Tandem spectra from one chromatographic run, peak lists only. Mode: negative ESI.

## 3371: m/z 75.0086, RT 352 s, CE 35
mz[51.1445] = 19;
mz[55.9340] = 20;
mz[75.0085] = 100

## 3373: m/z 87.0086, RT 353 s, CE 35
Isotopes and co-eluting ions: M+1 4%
mz[51.7175] = 85;
mz[56.5894] = 85;
mz[59.4917] = 100;
mz[76.8207] = 90

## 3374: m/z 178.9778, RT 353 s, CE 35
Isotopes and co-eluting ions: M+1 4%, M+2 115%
mz[90.9980] = 92;
mz[118.8684] = 18;
mz[134.9877] = 100;
mz[140.1258] = 25;
mz[150.9533] = 27;
mz[168.0707] = 20

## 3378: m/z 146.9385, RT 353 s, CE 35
mz[61.9881] = 100

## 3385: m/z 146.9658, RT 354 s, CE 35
mz[61.9881] = 100

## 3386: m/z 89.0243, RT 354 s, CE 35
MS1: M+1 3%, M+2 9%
mz[50.0742] = 13;
mz[50.3168] = 18;
mz[54.0487] = 15;
mz[54.1100] = 15;
mz[54.2334] = 14;
mz[56.2636] = 13;
mz[75.7485] = 14;
mz[82.3513] = 14;
mz[89.0242] = 100

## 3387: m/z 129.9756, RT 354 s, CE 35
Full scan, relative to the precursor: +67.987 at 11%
mz[61.9881] = 100

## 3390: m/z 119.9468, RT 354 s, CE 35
mz[61.9881] = 100;
mz[66.0660] = 6;
mz[68.0340] = 7

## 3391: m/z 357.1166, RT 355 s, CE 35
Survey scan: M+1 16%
mz[53.9396] = 3;
mz[61.9881] = 100;
mz[77.0432] = 3;
mz[117.0248] = 3;
mz[174.9559] = 6;
mz[193.0769] = 8;
mz[205.1304] = 4;
mz[273.0339] = 28

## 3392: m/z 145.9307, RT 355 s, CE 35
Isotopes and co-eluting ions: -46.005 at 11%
mz[50.4823] = 31;
mz[51.5567] = 29;
mz[56.2686] = 29;
mz[61.9879] = 100;
mz[75.3900] = 35;
mz[82.8282] = 31;
mz[100.9332] = 39;
mz[131.6170] = 28

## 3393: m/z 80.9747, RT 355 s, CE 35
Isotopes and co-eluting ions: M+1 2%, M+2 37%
mz[55.5849] = 100;
mz[62.9101] = 95;
mz[68.4649] = 89;
mz[74.4029] = 94

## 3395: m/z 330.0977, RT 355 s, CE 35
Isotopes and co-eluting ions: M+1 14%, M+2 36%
mz[166.6906] = 25;
mz[193.0768] = 65;
mz[213.0888] = 23;
mz[273.0341] = 100

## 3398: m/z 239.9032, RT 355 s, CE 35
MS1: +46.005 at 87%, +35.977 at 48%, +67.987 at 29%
mz[58.0413] = 91;
mz[89.0001] = 100;
mz[133.8782] = 87;
mz[187.2224] = 96;
mz[220.8421] = 81

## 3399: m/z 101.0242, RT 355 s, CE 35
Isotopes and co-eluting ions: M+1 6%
mz[51.8194] = 100;
mz[51.8966] = 90;
mz[51.9319] = 78;
mz[55.3062] = 87;
mz[56.6384] = 92;
mz[58.2588] = 93;
mz[60.6999] = 87;
mz[67.1489] = 79;
mz[88.3777] = 87

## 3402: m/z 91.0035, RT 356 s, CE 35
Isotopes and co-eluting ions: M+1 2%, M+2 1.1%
mz[51.5218] = 97;
mz[55.4256] = 89;
mz[84.4547] = 100

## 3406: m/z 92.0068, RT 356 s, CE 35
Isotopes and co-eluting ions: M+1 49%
mz[53.6524] = 88;
mz[89.3592] = 85;
mz[90.2695] = 100

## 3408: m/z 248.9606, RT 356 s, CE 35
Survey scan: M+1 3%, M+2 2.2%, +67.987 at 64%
mz[59.0425] = 7;
mz[69.9857] = 6;
mz[92.9196] = 8;
mz[95.1144] = 6;
mz[99.0072] = 6;
mz[101.9947] = 8;
mz[112.9854] = 100;
mz[118.0656] = 6;
mz[136.9094] = 7;
mz[189.9892] = 6

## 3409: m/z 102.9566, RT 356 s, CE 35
mz[61.1893] = 73;
mz[65.0913] = 74;
mz[71.4335] = 82;
mz[76.2672] = 65;
mz[87.4403] = 78;
mz[88.3888] = 74;
mz[97.3945] = 74;
mz[99.9891] = 81;
mz[101.2020] = 100

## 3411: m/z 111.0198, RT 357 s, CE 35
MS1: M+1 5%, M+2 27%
mz[50.7219] = 67;
mz[50.8096] = 71;
mz[55.7454] = 69;
mz[57.3093] = 65;
mz[60.4762] = 65;
mz[64.5949] = 66;
mz[65.4126] = 67;
mz[73.4775] = 74;
mz[93.2508] = 65;
mz[102.3138] = 74;
mz[103.5188] = 73;
mz[109.0215] = 70;
mz[111.0193] = 100

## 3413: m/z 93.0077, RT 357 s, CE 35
mz[53.4642] = 89;
mz[65.6748] = 82;
mz[73.3895] = 100;
mz[80.3083] = 88

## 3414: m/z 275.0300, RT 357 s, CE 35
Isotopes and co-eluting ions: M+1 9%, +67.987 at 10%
mz[53.9592] = 11;
mz[55.0072] = 13;
mz[90.0761] = 11;
mz[145.9308] = 15;
mz[184.8762] = 15;
mz[185.8841] = 52;
mz[193.0768] = 100;
mz[194.0806] = 16;
mz[195.0831] = 19;
mz[275.0300] = 46

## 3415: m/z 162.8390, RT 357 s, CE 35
mz[61.9880] = 58;
mz[118.9922] = 65;
mz[121.9369] = 38;
mz[146.9663] = 42;
mz[162.8387] = 100

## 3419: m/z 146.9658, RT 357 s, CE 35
mz[61.9881] = 100

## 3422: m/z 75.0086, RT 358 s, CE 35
mz[50.7695] = 19;
mz[61.4386] = 21;
mz[75.0086] = 100

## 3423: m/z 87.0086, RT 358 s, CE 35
mz[51.9868] = 83;
mz[53.7209] = 88;
mz[55.4247] = 93;
mz[58.3959] = 97;
mz[67.7330] = 92;
mz[80.6803] = 100

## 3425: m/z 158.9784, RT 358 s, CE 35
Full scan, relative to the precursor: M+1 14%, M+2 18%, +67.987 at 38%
mz[68.9953] = 16;
mz[86.9933] = 16;
mz[101.9230] = 10;
mz[102.9884] = 100;
mz[113.9136] = 10;
mz[119.1039] = 11;
mz[130.9833] = 68

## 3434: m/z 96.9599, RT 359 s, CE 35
mz[68.9027] = 8;
mz[78.9588] = 100;
mz[79.9572] = 36;
mz[96.9599] = 81

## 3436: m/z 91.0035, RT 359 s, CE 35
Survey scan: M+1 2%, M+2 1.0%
mz[60.5461] = 85;
mz[65.8428] = 85;
mz[66.1163] = 96;
mz[67.4862] = 86;
mz[70.6711] = 100;
mz[78.0786] = 87

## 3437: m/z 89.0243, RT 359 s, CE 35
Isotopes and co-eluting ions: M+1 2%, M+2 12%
mz[59.0132] = 16;
mz[65.6414] = 15;
mz[77.5397] = 16;
mz[82.2311] = 19;
mz[83.5280] = 15;
mz[89.0241] = 100

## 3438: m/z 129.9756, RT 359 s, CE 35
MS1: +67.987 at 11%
mz[61.9881] = 100

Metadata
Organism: Vibrio cholerae
MS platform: Thermo Fusion Orbitrap
Method: rp neg
Strain: N16961 background
Material: bacterial cells
Sample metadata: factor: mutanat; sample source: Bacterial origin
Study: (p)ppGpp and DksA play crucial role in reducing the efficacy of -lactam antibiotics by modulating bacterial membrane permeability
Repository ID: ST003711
